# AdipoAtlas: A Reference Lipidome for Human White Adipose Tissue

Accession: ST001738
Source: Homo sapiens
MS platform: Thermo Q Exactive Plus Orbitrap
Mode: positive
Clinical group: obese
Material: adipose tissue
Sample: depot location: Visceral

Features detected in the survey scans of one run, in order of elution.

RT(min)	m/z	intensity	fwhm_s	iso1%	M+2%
0.86	534.319	5.5e5	4	-	-
0.86	172.116	4.8e5	4	-	-
0.86	775.548	4.1e5	4	-	-
0.86	175.148	3.5e5	14	-	-
0.87	270.191	2.2e6	8	-	-
0.87	742.495	2.2e6	11	44	-
0.87	339.290	1.8e6	6	-	-
0.87	584.474	1.5e6	6	-	-
0.87	279.144	1.2e6	12	-	-
0.87	337.167	8.8e5	7	-	-
0.87	295.191	8.6e5	8	-	-
0.87	337.274	8.2e5	5	-	-
0.87	813.576	7.6e5	5	-	-
0.87	532.304	7.6e5	4	-	-
0.87	800.581	7.4e5	4	-	-
0.87	839.591	7.0e5	3	-	-
0.87	603.535	6.7e5	7	-	-
0.87	311.258	6.1e5	6	-	-
0.87	857.602	6.0e5	4	-	-
0.87	823.568	5.6e5	3	-	-
0.87	400.254	5.5e5	7	-	-
0.87	356.145	5.5e5	6	-	-
0.87	353.305	5.2e5	5	-	-
0.87	456.244	4.7e5	8	-	-
0.87	319.227	4.4e5	6	-	-
0.87	182.118	3.7e5	8	-	-
0.87	424.255	3.4e5	7	-	-
0.88	342.254	1.8e6	8	-	-
0.88	177.112	1.7e6	10	-	-
0.88	233.079	1.3e6	10	-	-
0.88	342.081	1.3e6	8	-	-
0.88	558.385	1.0e6	6	-	-
0.88	770.526	9.0e5	9	40	-
0.88	699.472	8.7e5	8	-	-
0.88	772.549	7.1e5	4	-	-
0.88	774.565	7.0e5	4	-	-
0.88	316.321	6.3e5	7	-	-
0.88	840.575	6.0e5	5	-	-
0.88	283.263	4.9e5	5	-	-
0.88	371.291	4.9e5	4	-	-
0.88	344.078	3.8e5	7	-	-
0.89	686.505	1.9e6	7	-	-
0.89	620.437	1.9e6	6	38	-
0.89	615.487	1.4e6	6	-	-
0.89	386.238	1.0e6	9	-	-
0.89	395.220	9.0e5	8	-	-
0.89	714.536	8.6e5	6	46	-
0.89	316.155	8.3e5	9	-	-
0.89	331.259	6.2e5	10	-	-
0.89	330.228	5.3e5	6	-	-
0.89	642.515	5.0e5	5	-	-
0.89	627.535	4.9e5	4	-	-
0.89	235.118	4.6e5	9	-	-
0.89	740.552	4.1e5	6	-	-
0.89	352.178	3.3e5	3	-	-
0.89	628.500	1.0e6	7	-	-
0.91	586.453	2.4e6	7	36	-
0.91	303.232	2.1e6	11	23	-
0.91	293.091	1.0e6	11	-	-
0.91	281.248	6.9e5	12	-	-
0.92	389.276	6.6e5	8	-	-
0.92	687.508	6.5e5	7	-	-
0.92	296.170	6.2e5	12	-	-
0.92	233.150	5.9e5	10	-	-
0.92	195.128	5.5e5	9	-	-
0.92	327.232	4.1e5	6	-	-
0.92	301.126	3.8e5	7	-	-
0.92	602.475	3.0e5	4	-	-
0.92	285.221	3.0e5	3	-	-
0.92	784.578	2.9e5	6	-	-
0.92	350.217	2.4e5	5	-	-
0.92	199.169	2.4e5	6	-	-
0.93	314.217	2.6e6	8	15	-
0.93	786.521	2.4e6	11	41	-
0.93	297.243	2.0e6	13	-	-
0.93	572.437	1.9e6	7	32	-
0.93	323.170	1.7e6	14	-	-
0.93	299.258	1.5e6	11	-	-
0.93	288.150	1.3e6	6	24	-
0.93	602.411	1.1e6	6	-	-
0.93	407.197	7.1e5	8	-	-
0.93	758.562	6.0e5	5	-	-
0.93	500.270	4.4e5	13	-	-
0.93	438.808	4.0e5	9	-	-
0.93	284.295	3.1e5	7	-	-
0.93	157.122	3.0e5	7	-	-
0.93	153.128	2.8e5	10	-	-
0.93	686.541	2.6e5	4	-	-
0.94	678.479	2.1e6	6	49	-
0.94	270.218	1.2e6	13	-	-
0.94	179.129	3.7e5	5	-	-
0.94	214.084	3.4e5	14	-	-
0.95	153.066	1.9e6	9	-	-
0.95	664.463	1.3e6	6	54	-
0.95	225.133	5.6e5	14	-	-
0.95	296.230	5.1e5	11	-	-
0.95	359.191	2.1e6	7	-	-
0.95	630.479	1.5e6	8	34	-
0.95	730.531	1.3e6	9	53	-
0.95	178.109	6.5e5	8	-	-
0.95	192.125	6.3e5	8	-	-
0.95	672.526	5.8e5	7	57	-
0.95	298.246	4.7e5	9	-	-
0.95	200.034	4.1e5	8	-	-
0.95	339.326	3.9e5	5	-	-
0.95	438.298	3.5e5	5	-	-
0.95	377.178	3.3e5	7	-	-
0.95	436.283	3.3e5	4	-	-
0.95	759.566	3.2e5	4	-	-
0.95	311.126	2.1e5	3	-	-
0.96	277.105	1.2e6	9	-	-
0.96	814.552	8.5e5	11	-	-
0.96	337.117	6.3e5	7	-	-
0.96	345.152	5.6e5	11	-	-
0.96	196.108	5.5e5	9	-	-
0.96	188.165	3.3e5	9	-	-
0.96	263.237	3.3e5	4	-	-
0.96	265.196	2.8e5	3	-	-
0.96	223.133	2.3e5	9	-	-
0.97	284.207	2.3e6	10	13	-
0.97	295.227	2.1e6	14	-	-
0.97	444.280	7.2e5	6	-	-
0.97	445.392	5.4e5	14	-	-
0.97	443.326	4.5e5	4	-	-
0.97	325.238	4.1e5	9	-	-
0.97	487.343	3.5e5	10	-	-
0.97	274.122	3.0e5	5	-	-
0.97	299.106	2.4e5	5	-	-
0.98	189.074	1.8e6	18	-	-
0.98	184.118	1.5e6	15	-	-
0.98	277.216	9.5e5	14	-	-
0.98	159.008	8.5e5	6	-	-
0.98	350.233	8.3e5	8	-	-
0.98	271.227	7.7e5	12	-	-
0.98	430.265	6.4e5	10	-	-
0.98	424.792	6.2e5	11	-	-
0.98	438.306	5.8e5	11	-	-
0.98	410.267	5.6e5	5	-	-
0.98	176.981	4.1e5	9	-	-
0.98	330.212	3.2e5	11	-	-
0.98	170.118	2.3e5	4	-	-
0.99	616.464	1.2e6	8	44	-
0.99	215.089	4.1e5	6	-	-
0.99	461.334	3.1e5	7	-	-
1.00	168.095	7.8e5	15	-	-
1.00	218.007	6.8e5	7	-	-
1.00	265.060	6.7e5	13	-	-
1.00	297.111	5.3e5	7	-	-
1.00	802.589	4.9e5	9	47	-
1.00	220.003	3.2e5	6	-	-
1.00	506.457	2.2e5	4	-	-
1.01	858.579	7.1e5	11	54	-
1.01	205.118	6.3e5	11	-	-
1.01	722.505	1.3e6	7	34	-
1.01	646.438	9.0e5	8	-	-
1.01	708.490	8.9e5	7	-	-
1.01	716.552	4.0e5	7	-	-
1.01	198.124	3.5e5	8	-	-
1.01	372.259	3.3e5	10	-	-
1.02	424.291	1.3e6	12	-	-
1.02	433.302	6.1e5	10	-	-
1.02	344.172	3.6e5	12	-	-
1.02	214.085	2.6e5	7	-	-
1.02	828.604	2.4e5	6	-	-
1.03	367.196	1.2e6	16	-	-
1.03	239.155	3.7e5	10	-	-
1.03	214.095	3.1e5	7	-	-
1.03	374.239	2.9e5	12	-	-
1.03	243.196	2.5e5	7	-	-
1.03	283.095	2.4e5	6	-	-
1.04	688.521	1.8e6	8	40	-
1.04	177.102	1.4e6	8	-	-
1.04	774.558	1.2e6	8	40	-
1.04	460.319	1.1e6	13	-	-
1.04	674.505	1.0e6	7	36	-
1.04	197.038	7.2e5	11	-	-
1.04	477.329	5.7e5	9	-	-
1.04	315.196	4.9e5	11	-	-
1.04	578.523	4.9e5	7	-	-
1.04	605.551	3.5e5	6	-	-
1.04	239.143	3.4e5	8	-	-
1.04	488.307	3.4e5	10	-	-
1.04	709.493	3.3e5	8	-	-
1.04	239.144	3.2e5	4	-	-
1.04	474.291	3.1e5	10	-	-
1.04	191.103	2.7e5	12	-	-
1.04	437.791	2.6e5	9	-	-
1.04	792.576	2.4e5	6	-	-
1.04	674.469	2.2e5	5	-	-
1.05	830.547	1.7e6	12	49	13
1.05	702.536	1.5e6	7	39	-
1.05	340.197	1.4e6	18	19	-
1.05	902.605	5.1e5	11	52	-
1.05	647.441	3.4e5	8	-	-
1.05	670.474	2.6e5	8	-	-
1.05	236.165	2.1e5	5	-	-
1.06	358.244	2.6e6	8	17	-
1.06	184.108	2.4e6	11	-	-
1.06	764.543	8.2e5	9	47	74
1.06	462.343	5.9e5	14	-	-
1.06	575.504	3.8e5	8	-	-
1.06	656.458	3.4e5	17	-	-
1.06	758.582	3.4e5	9	-	-
1.06	749.533	2.9e5	7	-	-
1.06	505.360	2.5e5	7	-	-
1.06	448.782	2.2e5	9	-	-
1.07	742.561	1.8e6	7	43	9
1.07	660.490	8.5e5	8	35	-
1.07	569.542	6.0e5	5	-	-
1.07	474.335	5.6e5	11	49	-
1.07	193.163	4.7e5	12	-	-
1.07	973.739	4.5e5	13	-	-
1.07	766.560	4.3e5	7	46	-
1.07	461.279	3.6e5	8	-	-
1.07	437.363	3.5e5	8	-	-
1.07	691.467	3.1e5	8	-	-
1.07	461.323	2.9e5	10	-	-
1.07	409.332	2.8e5	7	-	-
1.07	448.327	2.8e5	11	-	-
1.07	368.200	2.4e5	10	-	-
1.07	690.527	2.1e5	4	-	-
1.07	182.118	2.1e5	6	-	-
1.08	464.228	3.4e5	8	-	-
1.08	181.145	3.3e5	30	-	-
1.08	154.134	2.1e5	5	-	-
1.08	153.114	1.6e6	16	-	-
1.08	165.114	1.3e6	17	-	-
1.08	328.233	1.1e6	9	-	-
1.08	874.574	1.0e6	13	-	-
1.08	179.129	4.4e5	9	-	-
1.08	185.112	2.4e5	9	-	-
1.09	161.082	4.0e5	6	-	-
1.09	179.093	3.5e5	12	-	-
1.09	150.103	2.0e5	7	-	-
1.10	752.516	6.5e5	7	45	-
1.10	480.305	4.1e5	9	-	-
1.10	235.169	3.7e5	3	-	-
1.10	544.297	3.6e5	15	-	-
1.10	354.072	2.4e5	11	-	-
1.10	538.351	1.9e5	4	-	-
1.11	732.547	1.2e6	10	44	-
1.11	321.131	9.5e5	9	-	-
1.11	460.821	6.0e5	13	-	-
1.11	269.160	4.2e5	13	-	-
1.11	161.065	2.5e5	11	-	-
1.11	656.960	2.3e5	10	-	-
1.11	719.535	2.2e5	7	-	-
1.12	460.276	1.7e6	8	-	-
1.12	690.464	7.8e5	8	-	-
1.12	509.357	4.2e5	11	49	-
1.12	215.089	4.2e5	13	-	-
1.12	245.079	3.6e5	6	-	-
1.12	150.027	2.4e5	6	-	-
1.12	329.237	2.1e5	7	-	-
1.12	167.034	2.0e5	4	-	-
1.13	878.600	6.2e5	8	50	-
1.13	177.114	3.9e5	13	-	-
1.13	214.084	3.2e5	7	-	-
1.13	392.137	2.3e5	8	-	-
1.13	158.093	2.2e5	6	-	-
1.14	482.333	1.5e6	10	68	-
1.14	818.584	8.0e5	9	45	-
1.14	496.349	7.1e5	10	60	-
1.14	411.223	6.0e5	16	-	-
1.14	521.355	4.4e5	10	-	-
1.14	300.193	3.9e5	8	-	-
1.14	467.346	3.3e5	9	-	-
1.14	412.306	3.1e5	9	-	-
1.14	286.186	2.7e5	13	-	-
1.14	244.227	2.4e5	8	-	-
1.14	381.143	2.2e5	7	-	-
1.14	493.820	2.1e5	5	-	-
1.14	402.270	2.3e6	8	28	-
1.14	862.626	2.1e6	12	45	15
1.14	746.562	8.3e5	8	40	-
1.14	216.069	6.9e5	7	-	-
1.14	875.577	6.6e5	12	-	-
1.14	718.531	6.5e5	8	-	-
1.14	389.178	5.9e5	19	-	-
1.14	255.064	5.0e5	7	-	-
1.14	338.622	4.1e5	5	-	-
1.14	338.421	3.5e5	5	-	-
1.14	300.195	3.4e5	4	-	-
1.14	202.175	3.3e5	5	-	-
1.14	692.487	3.0e5	20	71	-
1.14	728.516	2.8e5	17	-	-
1.14	510.320	2.5e5	7	-	-
1.14	285.179	2.5e5	10	-	-
1.14	518.317	2.2e5	8	-	-
1.14	257.059	2.2e5	4	-	-
1.14	302.209	2.0e5	7	-	-
1.15	404.293	7.2e5	8	41	-
1.15	336.217	4.1e5	8	-	-
1.15	563.365	3.4e5	5	93	-
1.15	450.343	3.2e5	11	-	-
1.15	208.112	3.2e5	4	-	-
1.15	286.201	2.8e5	25	-	-
1.15	456.281	2.0e5	11	-	-
1.16	454.338	6.0e5	7	44	-
1.16	385.226	5.8e5	18	-	-
1.16	296.214	3.1e5	5	-	-
1.16	414.296	2.8e5	4	-	-
1.16	218.093	2.8e5	15	-	-
1.16	947.723	2.6e5	9	-	-
1.16	418.309	2.6e5	9	-	-
1.16	418.265	2.1e5	11	-	-
1.17	235.129	2.6e5	12	-	-
1.17	159.157	2.2e5	5	-	-
1.18	352.231	4.3e5	6	-	-
1.18	165.077	3.4e5	13	-	-
1.18	214.085	3.3e5	5	-	-
1.18	233.165	2.9e5	5	-	-
1.18	407.288	2.9e5	8	-	-
1.18	214.095	2.7e5	10	-	-
1.18	211.144	2.0e5	8	-	-
1.18	411.319	2.0e5	3	-	-
1.19	397.304	1.6e6	9	41	-
1.19	568.458	1.5e6	6	32	-
1.19	776.573	7.1e5	10	41	-
1.19	828.545	6.8e5	9	53	-
1.19	734.490	6.7e5	7	34	-
1.19	788.552	6.2e5	7	61	-
1.19	468.972	6.1e5	5	94	-
1.19	704.516	5.4e5	9	-	-
1.19	351.981	4.6e5	5	45	-
1.19	796.542	4.3e5	5	30	-
1.19	678.471	4.2e5	16	75	-
1.19	790.589	4.1e5	10	50	-
1.19	423.026	3.8e5	6	-	-
1.19	810.558	3.4e5	9	-	-
1.19	203.178	3.3e5	5	-	-
1.19	199.133	3.0e5	13	-	-
1.19	588.323	3.0e5	13	-	-
1.19	946.631	2.9e5	10	-	-
1.19	312.217	2.9e5	7	-	-
1.19	531.871	2.3e5	8	-	-
1.19	423.277	2.1e5	5	-	-
1.19	974.749	2.1e5	15	-	-
1.19	494.239	2.0e5	5	-	-
1.20	504.302	1.2e6	8	28	-
1.20	440.322	1.2e6	10	48	-
1.20	297.243	8.9e5	7	-	-
1.20	918.600	7.0e5	12	57	-
1.20	281.248	6.1e5	4	-	-
1.20	404.311	5.9e5	9	50	-
1.20	269.211	5.7e5	7	-	-
1.20	334.295	5.2e5	4	-	-
1.20	301.216	4.2e5	6	-	-
1.20	512.278	4.2e5	4	-	-
1.20	714.500	3.6e5	19	81	-
1.20	227.033	3.6e5	2	-	-
1.20	235.169	3.5e5	8	-	-
1.20	423.287	3.0e5	3	-	-
1.20	281.987	2.5e5	4	-	-
1.20	762.557	2.4e5	12	-	-
1.20	437.332	2.4e5	9	-	-
1.20	470.795	2.2e5	12	-	-
1.20	246.187	2.1e5	6	-	-
1.21	328.212	8.2e5	4	-	-
1.21	155.129	6.7e5	6	-	-
1.21	299.258	6.3e5	5	-	-
1.21	169.122	5.6e5	5	-	-
1.21	161.082	4.6e5	6	-	-
1.21	330.228	4.3e5	4	-	-
1.21	358.368	4.0e5	6	-	-
1.21	315.253	3.9e5	5	-	-
1.21	317.269	3.9e5	4	-	-
1.21	169.145	3.6e5	16	-	-
1.21	175.098	3.5e5	7	-	-
1.21	283.190	3.4e5	6	-	-
1.21	317.211	3.4e5	9	-	-
1.21	267.196	3.2e5	6	-	-
1.21	299.201	2.6e5	4	-	-
1.21	332.280	2.6e5	5	-	-
1.21	285.206	2.3e5	6	-	-
1.21	308.207	1.4e6	4	-	-
1.21	291.180	9.2e5	4	-	-
1.21	313.238	7.0e5	6	-	-
1.21	319.227	3.9e5	7	-	-
1.21	333.167	3.5e5	4	-	-
1.21	241.180	3.4e5	5	-	-
1.21	214.085	3.3e5	12	-	-
1.21	293.211	3.3e5	6	-	-
1.21	187.133	2.8e5	5	-	-
1.21	382.295	2.4e5	5	-	-
1.21	454.301	2.2e5	12	-	-
1.21	427.219	2.2e5	3	-	-
1.21	302.233	2.2e5	5	-	-
1.21	293.175	2.2e5	3	-	-
1.22	502.317	5.0e5	8	77	-
1.22	518.362	4.8e5	16	77	-
1.22	307.148	3.7e5	5	-	-
1.22	390.296	3.7e5	10	41	-
1.22	422.313	3.5e5	11	-	-
1.22	565.381	3.4e5	11	-	-
1.22	313.162	3.4e5	4	-	-
1.22	862.608	3.0e5	9	-	-
1.22	243.159	2.7e5	9	-	-
1.22	344.207	2.4e5	5	-	-
1.22	158.093	2.4e5	4	-	-
